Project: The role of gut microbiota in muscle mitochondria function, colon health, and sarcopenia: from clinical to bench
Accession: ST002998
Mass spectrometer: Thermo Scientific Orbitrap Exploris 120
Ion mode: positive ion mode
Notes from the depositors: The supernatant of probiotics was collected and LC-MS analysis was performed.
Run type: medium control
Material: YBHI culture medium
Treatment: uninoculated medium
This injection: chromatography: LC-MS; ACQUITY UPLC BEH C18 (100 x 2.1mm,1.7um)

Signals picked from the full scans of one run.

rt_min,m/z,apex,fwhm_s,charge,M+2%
4.33,362.2,8.8e5,3,-,-
4.33,612.3,7.9e5,5,-,-
4.33,489.3,7.6e5,3,-,-
4.33,354.2,7.4e5,3,1,24
4.33,459.2,5.5e5,4,-,-
4.33,440.7,4.9e5,3,-,-
4.33,704.3,4.9e5,3,-,-
4.33,637.3,4.8e5,3,-,-
4.33,516.2,4.8e5,4,-,-
4.33,315.2,4.5e5,8,-,-
4.33,659.3,4.0e5,3,-,-
4.33,515.3,3.5e5,5,-,-
4.33,637.8,3.4e5,3,-,-
4.33,370.1,3.0e5,5,-,-
4.33,240.6,2.9e5,3,-,-
4.35,234.1,3.2e6,3,-,-
4.35,738.4,2.7e6,3,1,6
4.35,275.2,2.3e6,4,-,-
4.35,487.3,2.1e6,3,-,-
4.35,738.9,2.0e6,3,1,-
4.35,598.3,1.8e6,5,-,-
4.35,290.1,1.5e6,3,-,-
4.35,309.2,1.5e6,3,-,-
4.35,528.2,1.4e6,3,-,-
4.35,492.8,1.1e6,3,1,-
4.35,310.2,1.0e6,3,-,-
4.35,319.2,8.6e5,7,-,-
4.35,639.3,7.1e5,3,-,-
4.35,417.2,6.6e5,3,-,-
4.35,334.1,5.4e5,9,-,-
4.35,418.2,4.8e5,5,-,-
4.35,447.2,4.6e5,5,-,-
4.35,370.2,4.4e5,5,-,-
4.35,205.1,4.4e5,5,-,-
4.35,407.2,4.0e5,5,-,-
4.35,853.3,3.9e5,3,-,-
4.35,470.3,3.9e5,4,-,-
4.35,796.3,3.0e5,3,-,-
4.35,342.1,2.9e5,7,-,-
4.35,187.1,2.7e5,5,-,-
4.35,325.1,2.7e5,5,-,-
4.35,421.2,2.7e5,6,-,-
4.35,253.1,2.5e5,3,-,-
4.36,435.2,3.1e6,3,1,-
4.36,770.3,2.3e6,4,1,11
4.36,533.2,1.5e6,3,-,-
4.36,374.2,1.3e6,3,-,-
4.36,245.1,1.1e6,3,-,-
4.36,136.6,8.2e5,5,-,-
4.36,302.2,7.9e5,3,-,-
4.36,541.2,7.2e5,3,-,-
4.36,474.2,6.3e5,4,-,-
4.36,562.2,6.0e5,4,-,-
4.36,584.3,4.9e5,6,1,-
4.36,493.3,4.8e5,3,-,-
4.36,452.2,3.6e5,3,-,-
4.36,617.3,3.6e5,7,-,-
4.36,535.2,3.1e5,5,-,-
4.36,819.4,3.0e5,3,-,-
4.37,363.2,1.6e6,4,-,-
4.37,731.4,1.3e6,5,1,-
4.37,809.4,8.8e5,3,-,-
4.37,570.3,7.5e5,5,1,-
4.37,486.7,6.7e5,3,-,-
4.37,257.7,5.1e5,5,-,-
4.37,653.1,4.3e5,3,-,-
4.37,324.1,4.0e5,5,-,-
4.37,243.7,3.7e5,2,-,-
4.37,505.2,3.7e5,7,-,-
4.37,845.3,2.6e5,2,-,-
4.37,734.3,2.5e5,4,-,-
4.38,408.2,1.4e6,3,-,-
4.38,730.9,1.4e6,6,1,-
4.38,481.2,1.1e6,3,1,-
4.38,443.3,9.6e5,4,-,-
4.38,361.2,8.3e5,3,-,-
4.38,371.7,6.4e5,3,-,-
4.38,527.2,6.4e5,3,-,-
4.38,713.3,4.8e5,5,-,-
4.38,385.7,3.9e5,3,-,-
4.38,722.8,3.3e5,3,-,-
4.38,436.7,2.9e5,4,-,-
4.38,385.0,2.9e5,3,-,-
4.38,507.7,2.4e5,3,-,-
4.38,760.3,2.3e5,5,-,-
4.39,294.2,2.5e6,26,1,-
4.39,647.3,2.4e6,3,1,-
4.39,219.1,1.7e6,4,1,-
4.39,235.1,1.5e6,24,-,-
4.39,543.2,1.1e6,3,-,-
4.39,456.2,6.4e5,3,-,-
4.39,446.2,5.8e5,3,-,-
4.39,420.7,5.1e5,7,-,-
4.39,782.3,5.1e5,4,1,-
4.39,769.4,4.0e5,4,-,-
4.39,669.2,3.7e5,3,-,-
4.39,340.1,3.3e5,3,-,-
4.39,713.9,3.2e5,3,-,-
4.39,320.1,2.8e5,6,-,-
4.39,538.2,2.8e5,4,-,-
